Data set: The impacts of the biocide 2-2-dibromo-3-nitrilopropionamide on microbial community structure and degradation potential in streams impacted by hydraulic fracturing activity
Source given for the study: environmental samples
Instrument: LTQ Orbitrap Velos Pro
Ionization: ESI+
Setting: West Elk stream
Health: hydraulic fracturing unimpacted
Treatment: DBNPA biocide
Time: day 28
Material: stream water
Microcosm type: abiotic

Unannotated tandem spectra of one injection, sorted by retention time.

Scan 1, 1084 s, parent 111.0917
big peaks, over 50% | 51.0376 61.0085 77.0822 89.0071

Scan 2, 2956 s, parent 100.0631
big peaks, over 50% | 72.0682
small peaks, up to 15% | 51.3734 58.0651 58.5605 64.4806 67.5019 67.7886 73.2797 76.5635 83.3670 87.1871 88.9995 90.6425

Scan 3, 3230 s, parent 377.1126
big peaks, over 50% | 349.0818
mid-size peaks, 15 to 50% | 331.0713 377.1133
small peaks, up to 15% | 321.0507
